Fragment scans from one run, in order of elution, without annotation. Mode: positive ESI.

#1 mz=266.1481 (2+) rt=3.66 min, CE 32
ions <- data.frame(mz = c(84.0446, 86.0963, 132.1018, 200.6003, 257.1425, 257.6387, 288.2032, 290.1439, 383.1706, 403.2261),
  intensity = c(100, 73, 30, 35, 60, 25, 27, 23, 56, 42))

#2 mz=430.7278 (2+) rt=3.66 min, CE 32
ions <- data.frame(mz = c(70.0653, 84.0445, 101.0712, 110.0714, 129.1021, 130.0501, 147.0767, 152.0560, 200.1398, 228.1357),
  intensity = c(47, 100, 36, 38, 58, 65, 90, 32, 48, 30))

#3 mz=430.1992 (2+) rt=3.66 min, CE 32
ions <- data.frame(mz = c(84.0445, 88.0394, 101.0713, 110.0718, 129.1020, 130.0502, 147.0767, 152.0569, 200.1393, 228.1343),
  intensity = c(100, 34, 32, 43, 39, 73, 92, 33, 51, 33))

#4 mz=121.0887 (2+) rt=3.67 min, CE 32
ions <- data.frame(mz = c(78.9967, 84.9598, 93.0573, 94.0649, 104.0581, 107.0731, 111.0234, 121.0882, 134.0965, 148.1122),
  intensity = c(4, 14, 9, 20, 4, 22, 9, 100, 9, 12))

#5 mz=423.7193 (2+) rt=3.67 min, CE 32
ions <- data.frame(mz = c(84.0448, 84.0811, 86.0969, 110.0717, 136.0776, 141.0666, 159.0774, 367.1770, 414.7126, 423.7195),
  intensity = c(21, 14, 17, 23, 13, 13, 19, 19, 35, 100))

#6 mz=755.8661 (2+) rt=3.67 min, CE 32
ions <- data.frame(mz = c(110.0713, 129.1024, 157.0976, 216.0980, 261.1538, 295.1417, 332.1965, 746.8577, 747.3536, 755.8709),
  intensity = c(9, 11, 4, 5, 4, 3, 3, 6, 9, 100))

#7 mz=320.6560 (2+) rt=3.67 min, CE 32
ions <- data.frame(mz = c(84.0443, 102.0545, 110.0717, 130.0480, 147.0769, 152.0823, 174.0386, 199.0703, 293.1616, 407.2040),
  intensity = c(37, 15, 30, 46, 24, 57, 100, 15, 22, 14))

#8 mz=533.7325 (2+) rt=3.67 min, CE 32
ions <- data.frame(mz = c(84.0445, 84.0808, 102.0553, 110.0714, 129.1020, 195.0855, 475.7377, 484.7442, 485.2448, 533.7339),
  intensity = c(18, 15, 11, 93, 15, 23, 10, 100, 39, 58))

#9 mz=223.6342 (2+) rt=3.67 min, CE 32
ions <- data.frame(mz = c(84.0811, 129.1027, 156.0771, 207.0325, 208.0329, 209.0120, 226.0436, 227.0226, 228.0223, 240.1331),
  intensity = c(12, 25, 8, 100, 21, 30, 98, 41, 8, 10))

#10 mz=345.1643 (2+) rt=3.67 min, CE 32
ions <- data.frame(mz = c(86.0965, 156.1017, 175.1190, 183.1132, 201.1235, 202.1268, 229.1178, 272.1352, 289.1620, 461.2101),
  intensity = c(29, 8, 9, 9, 100, 10, 9, 9, 39, 43))

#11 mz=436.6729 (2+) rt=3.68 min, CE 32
ions <- data.frame(mz = c(70.0653, 84.0444, 86.0965, 110.0708, 163.0715, 181.0609, 227.0654, 244.0916, 260.1245, 355.1230),
  intensity = c(100, 39, 18, 20, 21, 21, 28, 33, 28, 30))

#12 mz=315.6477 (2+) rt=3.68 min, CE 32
ions <- data.frame(mz = c(70.0654, 84.0811, 102.0373, 116.0711, 187.1081, 199.0898, 203.0494, 227.0854, 301.0595, 423.7203),
  intensity = c(58, 23, 38, 18, 100, 53, 26, 35, 51, 19))

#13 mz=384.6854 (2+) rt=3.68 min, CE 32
ions <- data.frame(mz = c(70.0655, 84.0446, 130.0500, 147.0768, 152.0816, 213.1226, 241.0831, 265.1647, 293.1613, 367.1644),
  intensity = c(32, 96, 78, 100, 87, 26, 33, 31, 40, 32))

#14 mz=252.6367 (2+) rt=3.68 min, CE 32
ions <- data.frame(mz = c(54.3680, 70.0651, 84.0447, 84.0811, 86.0974, 98.9853, 110.0720, 120.0818, 129.1030, 235.1198),
  intensity = c(31, 32, 52, 43, 60, 35, 100, 78, 63, 93))

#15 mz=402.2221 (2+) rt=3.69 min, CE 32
ions <- data.frame(mz = c(70.0650, 84.0443, 86.0963, 110.0714, 129.1024, 136.0763, 137.0449, 166.1153, 345.6790, 402.2236),
  intensity = c(15, 10, 9, 20, 15, 9, 12, 10, 23, 100))

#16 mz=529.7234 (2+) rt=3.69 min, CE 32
ions <- data.frame(mz = c(84.0445, 101.0710, 129.1025, 186.1233, 227.0663, 261.1549, 355.1246, 445.2416, 532.2723, 704.3205),
  intensity = c(51, 45, 100, 35, 40, 34, 46, 75, 47, 32))

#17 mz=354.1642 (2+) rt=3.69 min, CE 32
ions <- data.frame(mz = c(60.0446, 72.0809, 76.0394, 84.0442, 102.0552, 129.0663, 145.0605, 163.0715, 240.0983, 392.1545),
  intensity = c(91, 49, 27, 26, 13, 32, 15, 100, 38, 21))

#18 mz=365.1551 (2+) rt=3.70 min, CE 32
ions <- data.frame(mz = c(60.0448, 72.0809, 84.0445, 102.0552, 129.0657, 163.0714, 185.0537, 240.0987, 371.1532, 472.2020),
  intensity = c(54, 39, 93, 42, 87, 85, 49, 90, 100, 87))

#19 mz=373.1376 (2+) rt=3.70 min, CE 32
ions <- data.frame(mz = c(84.0446, 313.6091, 327.1089, 335.6231, 336.1190, 342.1184, 355.1267, 355.6232, 364.1326, 364.6284),
  intensity = c(13, 15, 11, 22, 13, 18, 12, 10, 100, 48))

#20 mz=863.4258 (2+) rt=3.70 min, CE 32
ions <- data.frame(mz = c(129.1024, 187.1443, 262.1404, 333.1780, 747.3559, 756.3633, 756.8539, 757.3431, 863.4156, 1511.6770),
  intensity = c(8, 23, 4, 5, 4, 41, 25, 7, 100, 4))

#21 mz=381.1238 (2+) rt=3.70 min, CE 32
ions <- data.frame(mz = c(72.0810, 84.0446, 102.0551, 129.0662, 147.0768, 341.1002, 341.5964, 350.1084, 372.1172, 372.6154),
  intensity = c(33, 100, 51, 35, 51, 29, 34, 61, 69, 33))

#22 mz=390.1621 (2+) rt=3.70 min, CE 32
ions <- data.frame(mz = c(57.0342, 70.0657, 75.0443, 84.0442, 84.0812, 110.0718, 129.1028, 305.0841, 351.1677, 633.2610),
  intensity = c(29, 37, 100, 29, 34, 62, 45, 33, 21, 71))

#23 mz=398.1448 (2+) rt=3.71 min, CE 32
ions <- data.frame(mz = c(86.0961, 110.0711, 136.0755, 182.0820, 217.0833, 223.1091, 251.1024, 269.1139, 284.0895, 325.1140),
  intensity = c(38, 28, 30, 93, 39, 34, 33, 100, 34, 36))

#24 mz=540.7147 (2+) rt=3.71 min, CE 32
ions <- data.frame(mz = c(84.0446, 84.0808, 101.0716, 110.0711, 129.1026, 227.0680, 428.1825, 479.2235, 540.7166, 554.2518),
  intensity = c(12, 19, 8, 24, 31, 8, 6, 6, 100, 6))

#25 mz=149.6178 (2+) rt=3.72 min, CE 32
ions <- data.frame(mz = c(82.0650, 84.0812, 84.9596, 89.0730, 94.0652, 103.0888, 105.9347, 112.1120, 121.0277, 149.6189),
  intensity = c(51, 24, 27, 88, 81, 100, 35, 56, 27, 25))

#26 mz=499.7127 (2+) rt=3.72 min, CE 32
ions <- data.frame(mz = c(70.0653, 86.0965, 88.0394, 110.0715, 129.1023, 156.0769, 183.1127, 200.1398, 201.1220, 771.2939),
  intensity = c(66, 57, 38, 91, 24, 55, 24, 100, 36, 37))

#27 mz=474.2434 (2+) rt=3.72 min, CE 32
ions <- data.frame(mz = c(70.0653, 74.0601, 86.0964, 110.0718, 408.6987, 417.7015, 465.2379, 465.7397, 474.2441, 653.7661),
  intensity = c(12, 10, 15, 11, 10, 19, 40, 14, 100, 8))

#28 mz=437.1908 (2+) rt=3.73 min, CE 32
ions <- data.frame(mz = c(84.0445, 84.0808, 102.0552, 110.0715, 129.1025, 136.0759, 195.0853, 276.1553, 317.1538, 437.1907),
  intensity = c(40, 15, 15, 44, 16, 94, 24, 15, 16, 100))

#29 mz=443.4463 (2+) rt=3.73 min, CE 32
ions <- data.frame(mz = c(70.0653, 84.0444, 84.0807, 86.0967, 110.0713, 129.1024, 130.0863, 143.1180, 187.1441, 443.4411),
  intensity = c(74, 49, 83, 30, 100, 63, 23, 33, 44, 51))

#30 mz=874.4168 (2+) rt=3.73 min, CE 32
ions <- data.frame(mz = c(129.1020, 187.1442, 694.2922, 694.7941, 767.3546, 767.8488, 801.3671, 801.8611, 874.4037, 1533.6476),
  intensity = c(3, 18, 5, 3, 15, 11, 4, 4, 100, 4))

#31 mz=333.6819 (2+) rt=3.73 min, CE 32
ions <- data.frame(mz = c(72.0811, 84.0446, 84.0809, 86.0963, 102.0548, 110.0715, 129.1026, 139.0847, 147.1130, 315.1962),
  intensity = c(62, 63, 69, 60, 40, 68, 100, 86, 42, 53))

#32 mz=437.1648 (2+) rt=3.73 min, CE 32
ions <- data.frame(mz = c(84.0445, 84.0808, 102.0549, 110.0714, 129.1021, 136.0759, 167.0915, 195.0850, 276.1554, 317.1537),
  intensity = c(43, 16, 16, 47, 16, 100, 14, 28, 18, 17))

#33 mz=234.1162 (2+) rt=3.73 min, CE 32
ions <- data.frame(mz = c(60.0811, 85.0285, 86.0318, 87.0329, 110.0714, 116.0710, 145.0498, 152.0707, 174.0849, 175.0860),
  intensity = c(16, 100, 51, 56, 8, 5, 8, 5, 14, 50))

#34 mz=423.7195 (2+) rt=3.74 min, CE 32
ions <- data.frame(mz = c(70.0653, 84.0444, 84.0809, 86.0964, 102.0552, 110.0715, 129.1023, 140.0706, 414.7184, 423.7198),
  intensity = c(100, 65, 46, 19, 38, 77, 80, 30, 25, 49))

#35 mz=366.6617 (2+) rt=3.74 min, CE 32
ions <- data.frame(mz = c(84.0445, 86.0964, 88.0396, 102.0549, 130.0501, 133.0615, 147.0765, 200.1397, 216.0997, 244.0921),
  intensity = c(100, 30, 41, 37, 70, 21, 53, 67, 21, 24))

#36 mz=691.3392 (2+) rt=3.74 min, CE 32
ions <- data.frame(mz = c(110.0715, 129.1025, 216.0983, 218.1507, 634.7975, 635.2957, 646.8143, 682.3337, 682.8292, 691.3406),
  intensity = c(10, 11, 5, 6, 19, 7, 8, 5, 5, 100))

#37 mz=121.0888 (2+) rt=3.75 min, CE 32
ions <- data.frame(mz = c(84.9598, 93.0132, 93.0573, 93.0702, 94.0651, 107.0730, 111.0236, 121.0883, 134.0962, 148.1118),
  intensity = c(19, 5, 9, 5, 21, 20, 9, 100, 7, 12))

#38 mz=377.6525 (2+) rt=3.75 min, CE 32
ions <- data.frame(mz = c(84.0444, 86.0965, 87.0553, 88.0395, 183.1122, 200.1395, 284.0815, 360.6240, 412.1436, 527.1737),
  intensity = c(34, 77, 38, 37, 37, 100, 39, 47, 44, 88))

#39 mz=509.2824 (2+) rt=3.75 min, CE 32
ions <- data.frame(mz = c(84.0809, 129.1024, 186.1239, 240.1342, 371.2289, 419.2249, 500.2776, 500.7782, 509.2832, 548.2682),
  intensity = c(27, 100, 16, 28, 9, 9, 19, 9, 40, 10))

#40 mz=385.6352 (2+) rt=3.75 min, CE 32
ions <- data.frame(mz = c(70.0655, 84.0445, 101.0717, 110.0717, 276.6083, 292.2377, 312.5999, 363.1273, 377.1163, 385.6346),
  intensity = c(28, 54, 28, 31, 60, 35, 76, 31, 42, 100))

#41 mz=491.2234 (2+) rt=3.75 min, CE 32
ions <- data.frame(mz = c(70.0653, 84.0809, 86.0965, 101.0711, 110.0715, 129.1024, 187.1442, 438.6993, 549.5833, 584.5974),
  intensity = c(67, 17, 18, 19, 36, 21, 100, 29, 19, 54))

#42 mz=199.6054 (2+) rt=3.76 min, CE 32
ions <- data.frame(mz = c(69.0700, 74.0963, 86.0965, 110.0718, 145.0852, 163.0864, 176.0826, 184.9690, 221.1027, 247.1181),
  intensity = c(43, 81, 100, 81, 45, 44, 51, 100, 59, 92))

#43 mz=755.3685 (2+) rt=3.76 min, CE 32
ions <- data.frame(mz = c(110.0711, 129.1024, 237.1400, 333.1695, 412.1353, 755.3584),
  intensity = c(11, 18, 4, 5, 5, 100))

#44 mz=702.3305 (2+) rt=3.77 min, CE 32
ions <- data.frame(mz = c(110.0717, 129.1023, 157.0986, 601.2722, 645.7933, 646.2846, 657.8130, 693.3003, 702.3325, 1193.5244),
  intensity = c(7, 8, 3, 4, 13, 3, 4, 4, 100, 4))

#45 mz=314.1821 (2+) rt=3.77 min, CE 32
ions <- data.frame(mz = c(72.0811, 129.1026, 137.0793, 166.0579, 167.0597, 168.0631, 183.0847, 184.0871, 185.0895, 300.0634),
  intensity = c(93, 100, 64, 63, 50, 47, 72, 59, 63, 100))

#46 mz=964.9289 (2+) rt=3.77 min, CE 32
ions <- data.frame(mz = c(164.1194, 209.1390, 237.1320, 653.2591, 876.3563, 926.2376, 964.9210, 983.4451, 983.9456, 984.4476),
  intensity = c(8, 12, 10, 7, 12, 10, 100, 35, 42, 19))

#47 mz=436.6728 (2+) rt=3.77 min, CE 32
ions <- data.frame(mz = c(70.0653, 84.0445, 101.0712, 163.0717, 181.0612, 185.0916, 199.0716, 227.0653, 260.1246, 355.1244),
  intensity = c(100, 48, 38, 30, 28, 27, 23, 47, 43, 34))

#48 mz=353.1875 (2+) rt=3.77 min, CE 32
ions <- data.frame(mz = c(88.0394, 130.0659, 132.0809, 143.0454, 159.0916, 274.1191, 276.1666, 295.6740, 353.1877, 404.2622),
  intensity = c(23, 33, 31, 26, 24, 40, 33, 30, 100, 58))

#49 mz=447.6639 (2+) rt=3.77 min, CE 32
ions <- data.frame(mz = c(70.0653, 84.0445, 101.0711, 181.0617, 185.0547, 227.0656, 282.1080, 355.1257, 369.1383, 540.2032),
  intensity = c(100, 84, 58, 50, 47, 60, 40, 40, 85, 84))

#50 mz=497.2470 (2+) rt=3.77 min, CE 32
ions <- data.frame(mz = c(84.0445, 101.0711, 110.0716, 130.0500, 147.0765, 268.1397, 405.1985, 424.2117, 488.7328, 497.2460),
  intensity = c(52, 26, 35, 51, 61, 35, 22, 20, 33, 100))

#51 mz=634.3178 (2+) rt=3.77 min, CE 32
ions <- data.frame(mz = c(102.0550, 110.0715, 129.1023, 130.0500, 147.0766, 195.0856, 234.1083, 419.2248, 556.2838, 634.3183),
  intensity = c(9, 11, 27, 7, 7, 6, 9, 6, 7, 100))

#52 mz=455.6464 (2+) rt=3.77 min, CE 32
ions <- data.frame(mz = c(70.0654, 84.0444, 333.6096, 334.1047, 342.6173, 418.1322, 427.1331, 446.6389, 447.1357, 455.6462),
  intensity = c(7, 9, 5, 7, 12, 6, 12, 9, 10, 100))

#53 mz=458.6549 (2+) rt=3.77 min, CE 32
ions <- data.frame(mz = c(84.0446, 110.0717, 227.0678, 381.1510, 440.6232, 449.6351, 458.6552, 668.2736, 894.3315, 895.3250),
  intensity = c(16, 3, 4, 5, 3, 3, 100, 6, 18, 5))

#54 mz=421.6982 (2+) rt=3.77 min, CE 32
ions <- data.frame(mz = c(74.0601, 84.0809, 106.0500, 120.0809, 129.1025, 140.0707, 168.0654, 203.1029, 231.0981, 612.2984),
  intensity = c(61, 40, 62, 63, 57, 36, 22, 100, 52, 50))

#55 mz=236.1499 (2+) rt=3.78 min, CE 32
ions <- data.frame(mz = c(70.0651, 84.0807, 86.0967, 129.1026, 130.0653, 143.1179, 173.0921, 222.9758, 223.0630, 301.1852),
  intensity = c(21, 39, 42, 28, 20, 45, 40, 32, 100, 38))

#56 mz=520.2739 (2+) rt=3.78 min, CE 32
ions <- data.frame(mz = c(84.0445, 84.0810, 110.0713, 129.1025, 130.0508, 147.0770, 240.1364, 511.2571, 511.7623, 520.2718),
  intensity = c(21, 25, 68, 47, 12, 12, 12, 13, 11, 100))

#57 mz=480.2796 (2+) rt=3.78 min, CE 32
ions <- data.frame(mz = c(84.0808, 110.0717, 129.1023, 186.1236, 240.1346, 471.2766, 480.2821, 490.2627, 589.3315, 702.4108),
  intensity = c(29, 20, 100, 17, 25, 18, 28, 16, 12, 11))

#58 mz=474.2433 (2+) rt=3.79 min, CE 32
ions <- data.frame(mz = c(70.0654, 86.0964, 110.0715, 129.1023, 408.6977, 417.7022, 465.2382, 465.7408, 474.2442, 653.7805),
  intensity = c(13, 17, 14, 10, 10, 17, 39, 16, 100, 9))

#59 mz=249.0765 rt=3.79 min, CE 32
ions <- data.frame(mz = c(203.0890, 231.0658, 249.0764),
  intensity = c(1, 5, 100))

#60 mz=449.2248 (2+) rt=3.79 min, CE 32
ions <- data.frame(mz = c(72.0809, 84.0445, 110.0715, 126.0550, 136.0755, 156.0770, 159.0765, 201.1227, 246.1454, 449.2281),
  intensity = c(100, 21, 57, 17, 16, 31, 14, 13, 15, 83))

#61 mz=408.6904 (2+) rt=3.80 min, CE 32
ions <- data.frame(mz = c(72.0807, 84.0445, 84.0810, 102.0550, 129.1023, 240.1337, 243.0981, 271.0912, 328.1170, 408.6945),
  intensity = c(21, 29, 44, 25, 100, 30, 35, 35, 31, 61))

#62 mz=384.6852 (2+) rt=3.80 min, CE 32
ions <- data.frame(mz = c(84.0443, 101.0708, 110.0711, 130.0502, 147.0767, 152.0820, 241.0827, 265.1660, 292.2401, 293.1582),
  intensity = c(91, 26, 22, 70, 100, 85, 28, 27, 19, 32))

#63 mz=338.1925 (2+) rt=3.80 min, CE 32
ions <- data.frame(mz = c(70.0654, 74.0601, 86.0961, 102.0549, 120.0653, 120.0816, 281.6512, 282.1529, 329.1874, 338.1938),
  intensity = c(10, 15, 8, 8, 15, 10, 38, 9, 17, 100))

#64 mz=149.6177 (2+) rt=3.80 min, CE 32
ions <- data.frame(mz = c(82.0654, 84.9600, 89.0732, 94.0653, 96.9954, 103.0886, 105.9348, 111.0104, 112.1123, 121.0291),
  intensity = c(36, 35, 84, 67, 29, 73, 40, 100, 39, 40))

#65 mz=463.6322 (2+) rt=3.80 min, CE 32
ions <- data.frame(mz = c(70.0654, 84.0444, 84.0812, 86.0969, 110.0715, 129.1026, 136.0755, 201.1252, 393.0317, 455.1191),
  intensity = c(73, 93, 66, 68, 100, 93, 91, 59, 33, 36))

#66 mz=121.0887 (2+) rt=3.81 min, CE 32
ions <- data.frame(mz = c(84.9598, 88.9531, 93.0573, 93.0702, 94.0651, 107.0731, 111.0233, 121.0884, 134.0968, 148.1122),
  intensity = c(17, 4, 10, 4, 21, 24, 10, 100, 9, 12))

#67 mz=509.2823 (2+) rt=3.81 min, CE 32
ions <- data.frame(mz = c(84.0446, 84.0805, 110.0717, 129.1023, 136.0764, 187.1442, 240.1353, 500.2609, 509.2826, 647.3301),
  intensity = c(25, 38, 68, 100, 15, 20, 18, 17, 56, 14))

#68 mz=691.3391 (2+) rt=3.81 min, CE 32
ions <- data.frame(mz = c(110.0714, 129.1023, 216.0991, 218.1510, 634.7940, 635.2991, 646.8167, 682.8329, 691.3405, 1171.5251),
  intensity = c(14, 12, 6, 5, 17, 9, 6, 5, 100, 5))

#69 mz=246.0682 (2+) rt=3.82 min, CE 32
ions <- data.frame(mz = c(71.0490, 74.0601, 129.1030, 133.0249, 183.9120, 191.0737, 198.0293, 219.0525, 228.0576, 265.0416),
  intensity = c(26, 29, 36, 24, 27, 52, 24, 100, 100, 79))

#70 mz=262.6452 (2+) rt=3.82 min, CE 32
ions <- data.frame(mz = c(72.0808, 84.0809, 86.0967, 129.1026, 130.0867, 204.1347, 231.0656, 240.1350, 315.1646, 353.2198),
  intensity = c(100, 82, 29, 83, 28, 25, 89, 27, 40, 35))

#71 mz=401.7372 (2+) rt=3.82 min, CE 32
ions <- data.frame(mz = c(84.0809, 129.1024, 204.1343, 240.1343, 315.1663, 333.1768, 392.7316, 393.2330, 401.7375, 545.3295),
  intensity = c(50, 100, 37, 22, 18, 13, 58, 20, 19, 13))

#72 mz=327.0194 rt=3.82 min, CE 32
ions <- data.frame(mz = c(84.0805, 86.0964, 110.0716, 194.1038, 195.1063, 238.9681, 263.0019, 281.0134),
  intensity = c(2, 3, 3, 100, 93, 4, 3, 32))

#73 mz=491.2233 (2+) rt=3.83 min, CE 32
ions <- data.frame(mz = c(70.0653, 110.0714, 129.1025, 187.1445, 223.1555, 251.1503, 491.2217, 510.1879, 584.5919, 731.3060),
  intensity = c(22, 100, 18, 20, 26, 28, 74, 11, 15, 14))

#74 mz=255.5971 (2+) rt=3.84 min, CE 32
ions <- data.frame(mz = c(72.0808, 129.1023, 174.0218, 192.0543, 240.1340, 247.0833, 254.0338, 255.5975, 257.1609, 272.0439),
  intensity = c(44, 100, 20, 40, 30, 31, 27, 42, 61, 78))

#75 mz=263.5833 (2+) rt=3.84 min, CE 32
ions <- data.frame(mz = c(72.0808, 84.0445, 84.0801, 118.0864, 169.0524, 231.0655, 232.0693, 266.0578, 311.0810, 337.0948),
  intensity = c(100, 27, 21, 27, 29, 76, 30, 22, 20, 27))

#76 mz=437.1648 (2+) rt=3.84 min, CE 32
ions <- data.frame(mz = c(70.0652, 84.0445, 101.0710, 163.0713, 181.0610, 185.0908, 227.0660, 242.1147, 260.1256, 355.1241),
  intensity = c(100, 36, 29, 18, 23, 17, 37, 17, 46, 28))

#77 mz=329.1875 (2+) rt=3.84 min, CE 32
ions <- data.frame(mz = c(84.0807, 86.0964, 222.1130, 240.9681, 258.9799, 263.6385, 272.6458, 283.0142, 285.1452, 320.1818),
  intensity = c(62, 33, 58, 65, 40, 55, 91, 99, 85, 100))

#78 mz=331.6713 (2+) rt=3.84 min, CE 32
ions <- data.frame(mz = c(84.0446, 86.0965, 106.0497, 129.1024, 130.0501, 226.1194, 244.1303, 267.1500, 323.1582, 462.2570),
  intensity = c(60, 35, 34, 100, 46, 33, 52, 37, 35, 50))

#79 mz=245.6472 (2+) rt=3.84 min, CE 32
ions <- data.frame(mz = c(74.0600, 84.0443, 84.0811, 129.1024, 183.9124, 191.0734, 219.0529, 228.0580, 240.1328, 265.0420),
  intensity = c(71, 49, 33, 100, 47, 34, 74, 59, 48, 49))

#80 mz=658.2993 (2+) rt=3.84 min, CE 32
ions <- data.frame(mz = c(101.0711, 110.0717, 129.1016, 138.0555, 187.1436, 311.1348, 585.9348, 586.2674, 658.3015, 878.3933),
  intensity = c(12, 34, 19, 13, 18, 11, 17, 13, 100, 10))

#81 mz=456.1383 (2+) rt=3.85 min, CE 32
ions <- data.frame(mz = c(70.0654, 84.0441, 101.0710, 157.0967, 227.0677, 343.1069, 427.6234, 447.1273, 447.6269, 456.1354),
  intensity = c(9, 17, 9, 6, 8, 8, 7, 8, 8, 100))

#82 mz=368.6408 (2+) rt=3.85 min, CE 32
ions <- data.frame(mz = c(110.0705, 129.1028, 191.0738, 240.1340, 247.0311, 265.0414, 283.0519, 355.1641, 359.6384, 472.2436),
  intensity = c(19, 43, 13, 20, 28, 100, 25, 18, 18, 28))

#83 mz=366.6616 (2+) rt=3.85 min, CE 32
ions <- data.frame(mz = c(70.0653, 84.0444, 84.0803, 110.0715, 138.0549, 140.0682, 156.0772, 168.0663, 324.9548, 348.9890),
  intensity = c(9, 13, 7, 13, 33, 100, 7, 12, 7, 9))

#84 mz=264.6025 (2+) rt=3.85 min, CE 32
ions <- data.frame(mz = c(72.0809, 129.1021, 158.9782, 176.9893, 194.9999, 247.0315, 255.5983, 257.1611, 272.0463, 283.0521),
  intensity = c(34, 24, 62, 94, 52, 100, 32, 19, 20, 45))

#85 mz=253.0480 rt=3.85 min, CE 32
ions <- data.frame(mz = c(120.0811, 164.9954, 176.9807, 199.0011, 210.9345, 229.0121, 238.0225, 238.9660, 247.0204, 253.0459),
  intensity = c(33, 13, 5, 13, 5, 18, 4, 4, 13, 100))

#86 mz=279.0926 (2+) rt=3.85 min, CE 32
ions <- data.frame(mz = c(72.0810, 118.0862, 149.0240, 210.9350, 234.9709, 240.5803, 252.9837, 261.0089, 263.5836, 265.0427),
  intensity = c(100, 30, 66, 63, 57, 30, 49, 30, 63, 41))

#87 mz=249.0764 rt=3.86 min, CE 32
ions <- data.frame(mz = c(140.0596, 231.0667, 249.0766),
  intensity = c(1, 5, 100))

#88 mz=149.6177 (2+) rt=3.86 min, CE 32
ions <- data.frame(mz = c(82.0652, 84.0808, 84.9601, 89.0731, 94.0653, 103.0887, 105.9345, 111.0106, 112.1121, 121.0290),
  intensity = c(47, 20, 33, 100, 84, 93, 42, 34, 63, 28))

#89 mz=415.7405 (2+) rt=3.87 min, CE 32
ions <- data.frame(mz = c(72.0809, 84.0809, 86.0965, 129.1024, 130.0500, 136.0615, 143.1181, 147.0766, 201.1235, 269.1060),
  intensity = c(100, 29, 25, 56, 26, 32, 35, 43, 42, 25))

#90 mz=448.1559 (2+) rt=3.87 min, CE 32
ions <- data.frame(mz = c(70.0652, 72.0809, 84.0445, 84.0807, 110.0715, 136.0755, 159.0768, 182.0821, 526.5706, 564.9136),
  intensity = c(15, 100, 24, 12, 43, 27, 32, 12, 12, 27))

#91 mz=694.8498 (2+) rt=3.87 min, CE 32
ions <- data.frame(mz = c(110.0711, 129.1023, 136.0752, 244.1305, 555.8057, 613.3205, 685.8450, 686.3347, 686.8378, 694.8497),
  intensity = c(15, 39, 18, 6, 6, 6, 8, 12, 6, 100))

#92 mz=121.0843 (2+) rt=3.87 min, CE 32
ions <- data.frame(mz = c(84.9598, 88.9527, 93.0573, 93.0702, 94.0651, 97.0079, 107.0730, 111.0233, 134.0967, 148.1123),
  intensity = c(72, 16, 42, 15, 96, 16, 100, 41, 37, 57))

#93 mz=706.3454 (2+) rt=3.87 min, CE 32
ions <- data.frame(mz = c(101.0712, 110.0715, 187.1440, 215.1383, 599.2789, 599.7753, 600.2711, 706.3463, 1197.5469, 1198.5269),
  intensity = c(8, 15, 50, 10, 100, 49, 12, 49, 17, 8))

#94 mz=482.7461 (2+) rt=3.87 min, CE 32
ions <- data.frame(mz = c(84.0445, 84.0808, 110.0715, 129.1027, 136.0755, 165.0546, 182.0805, 209.1396, 237.1358, 482.7466),
  intensity = c(23, 22, 100, 12, 28, 11, 12, 20, 11, 40))

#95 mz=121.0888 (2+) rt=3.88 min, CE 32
ions <- data.frame(mz = c(84.9598, 93.0573, 93.0701, 94.0652, 97.0071, 107.0731, 111.0235, 121.0885, 134.0964, 148.1124),
  intensity = c(18, 10, 4, 23, 4, 24, 9, 100, 9, 14))

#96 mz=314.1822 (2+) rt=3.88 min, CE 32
ions <- data.frame(mz = c(70.0654, 86.0965, 166.0975, 248.6349, 249.1345, 257.6395, 305.1768, 305.6785, 314.1819, 322.1485),
  intensity = c(11, 18, 12, 47, 11, 12, 100, 31, 37, 10))

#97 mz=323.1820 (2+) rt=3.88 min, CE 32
ions <- data.frame(mz = c(72.0809, 84.0808, 129.1024, 157.0974, 239.1507, 240.1336, 355.1622, 471.2525, 472.2427, 489.2681),
  intensity = c(28, 9, 100, 14, 10, 11, 7, 7, 8, 7))

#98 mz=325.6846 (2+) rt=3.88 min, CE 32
ions <- data.frame(mz = c(60.0447, 70.0652, 110.0715, 187.1081, 325.6848, 367.2074, 389.1968, 395.2036, 402.2211, 445.7399),
  intensity = c(20, 100, 55, 31, 20, 10, 9, 10, 16, 18))

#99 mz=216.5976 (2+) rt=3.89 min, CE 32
ions <- data.frame(mz = c(84.0444, 86.0965, 110.0714, 156.0769, 160.0594, 186.0910, 186.9689, 188.1266, 202.9642, 208.0849),
  intensity = c(54, 46, 43, 100, 24, 57, 35, 30, 64, 44))

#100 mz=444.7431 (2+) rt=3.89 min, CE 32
ions <- data.frame(mz = c(72.0808, 84.0445, 84.0813, 86.0962, 129.1025, 130.0500, 147.0766, 201.1234, 229.1194, 660.3714),
  intensity = c(100, 22, 26, 21, 48, 31, 48, 44, 22, 30))

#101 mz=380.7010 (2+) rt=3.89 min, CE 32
ions <- data.frame(mz = c(84.0441, 130.0500, 131.0529, 162.0220, 217.0631, 234.0794, 251.1061, 305.1164, 324.1578, 380.7000),
  intensity = c(21, 32, 31, 30, 25, 100, 37, 15, 15, 44))

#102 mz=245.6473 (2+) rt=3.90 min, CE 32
ions <- data.frame(mz = c(56.0498, 74.0601, 84.0445, 84.0808, 86.0965, 129.1023, 240.1341, 260.1971, 371.2277, 389.2396),
  intensity = c(32, 65, 55, 34, 20, 100, 49, 15, 19, 13))

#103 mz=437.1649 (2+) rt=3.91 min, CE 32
ions <- data.frame(mz = c(70.0653, 84.0442, 84.0809, 86.0967, 101.0715, 110.0714, 129.1019, 157.1343, 260.1250, 375.2120),
  intensity = c(67, 29, 49, 36, 16, 100, 40, 18, 23, 22))

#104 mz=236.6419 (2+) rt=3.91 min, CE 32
ions <- data.frame(mz = c(56.0498, 84.0445, 84.0809, 86.0965, 129.1023, 222.1245, 240.1341, 258.1440, 260.1965, 371.2291),
  intensity = c(46, 74, 35, 19, 100, 10, 40, 8, 9, 15))

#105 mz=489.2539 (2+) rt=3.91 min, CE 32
ions <- data.frame(mz = c(74.0600, 84.0809, 102.0551, 129.1023, 147.0764, 203.1026, 260.1970, 432.7124, 433.2124, 489.2545),
  intensity = c(6, 7, 6, 26, 5, 5, 12, 25, 9, 100))

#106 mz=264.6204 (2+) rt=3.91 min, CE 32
ions <- data.frame(mz = c(84.0809, 86.0965, 214.0972, 226.0018, 233.6013, 234.0948, 242.6076, 243.1094, 251.6121, 260.1969),
  intensity = c(11, 19, 7, 11, 11, 17, 100, 23, 6, 8))

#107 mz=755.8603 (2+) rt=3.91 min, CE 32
ions <- data.frame(mz = c(110.0714, 129.1024, 241.0832, 244.1295, 347.2260, 635.2419, 646.7930, 703.3406, 746.8514, 755.8636),
  intensity = c(17, 24, 4, 5, 4, 5, 6, 10, 6, 100))

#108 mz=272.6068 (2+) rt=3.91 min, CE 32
ions <- data.frame(mz = c(84.0808, 86.0965, 132.1024, 218.5871, 241.5876, 250.5940, 251.0947, 294.0516, 312.0637, 351.0729),
  intensity = c(35, 91, 27, 22, 44, 100, 22, 28, 44, 32))

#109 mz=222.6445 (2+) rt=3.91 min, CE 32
ions <- data.frame(mz = c(74.0600, 84.0444, 84.0808, 86.0964, 120.0809, 129.1023, 207.0323, 209.0117, 225.0430, 227.0218),
  intensity = c(6, 5, 3, 3, 100, 9, 20, 5, 89, 7))

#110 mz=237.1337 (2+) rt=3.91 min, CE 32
ions <- data.frame(mz = c(56.0498, 84.0445, 84.0808, 86.0966, 129.1024, 222.1237, 240.1340, 258.1440, 260.1972, 371.2287),
  intensity = c(50, 79, 35, 20, 100, 9, 38, 9, 10, 11))

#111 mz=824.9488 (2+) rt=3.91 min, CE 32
ions <- data.frame(mz = c(129.1023, 201.1234, 229.1181, 343.1607, 414.1979, 756.4198, 756.9099, 824.9438, 857.4601, 985.5555),
  intensity = c(8, 12, 6, 8, 7, 9, 5, 100, 6, 7))

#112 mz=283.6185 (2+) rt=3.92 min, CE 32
ions <- data.frame(mz = c(74.0601, 155.0809, 213.5841, 222.5898, 244.6023, 245.5930, 258.6004, 266.1133, 267.6062, 301.0607),
  intensity = c(36, 45, 66, 63, 57, 100, 36, 74, 78, 64))

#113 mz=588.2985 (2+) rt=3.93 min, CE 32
ions <- data.frame(mz = c(84.0809, 86.0965, 129.1023, 187.1086, 204.1339, 240.1343, 474.2430, 531.7563, 579.7901, 588.2994),
  intensity = c(18, 24, 41, 6, 13, 7, 15, 12, 6, 100))

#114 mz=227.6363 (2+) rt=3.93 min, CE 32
ions <- data.frame(mz = c(56.0498, 84.0445, 84.0809, 86.0965, 116.0707, 129.1023, 144.9978, 183.9122, 240.1339, 371.2282),
  intensity = c(93, 57, 44, 56, 63, 100, 18, 26, 44, 23))

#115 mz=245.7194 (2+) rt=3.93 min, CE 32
ions <- data.frame(mz = c(56.0498, 74.0600, 84.0445, 84.0808, 86.0964, 129.1024, 240.1343, 260.1980, 371.2279, 389.2363),
  intensity = c(32, 63, 48, 35, 20, 100, 50, 13, 23, 14))

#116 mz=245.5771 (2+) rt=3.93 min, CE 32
ions <- data.frame(mz = c(56.0498, 74.0601, 84.0444, 84.0807, 86.0966, 129.1023, 240.1339, 260.1982, 371.2300, 389.2398),
  intensity = c(30, 65, 46, 32, 16, 100, 43, 12, 17, 11))

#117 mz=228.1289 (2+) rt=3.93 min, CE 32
ions <- data.frame(mz = c(56.0498, 84.0446, 84.0808, 86.0964, 129.1023, 183.9125, 213.0859, 230.0009, 240.1340, 371.2290),
  intensity = c(99, 48, 44, 70, 100, 33, 17, 16, 42, 22))

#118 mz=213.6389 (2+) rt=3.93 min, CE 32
ions <- data.frame(mz = c(56.0498, 84.0444, 84.0808, 86.0965, 102.0550, 111.0276, 129.1024, 167.0887, 183.9120, 185.1027),
  intensity = c(52, 97, 51, 44, 63, 40, 75, 81, 35, 100))

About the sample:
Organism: Homo sapiens
Acquired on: Thermo Q Exactive HF-X Orbitrap
Run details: birth outcome: Live birth; material: seminal plasma; clinical group: low semen quality; seminal quality: LSQ; chromatography: Reversed phase; Acquity UPLC HSS T3 C18 (100 x 2.1mm, 1.8um)
Project: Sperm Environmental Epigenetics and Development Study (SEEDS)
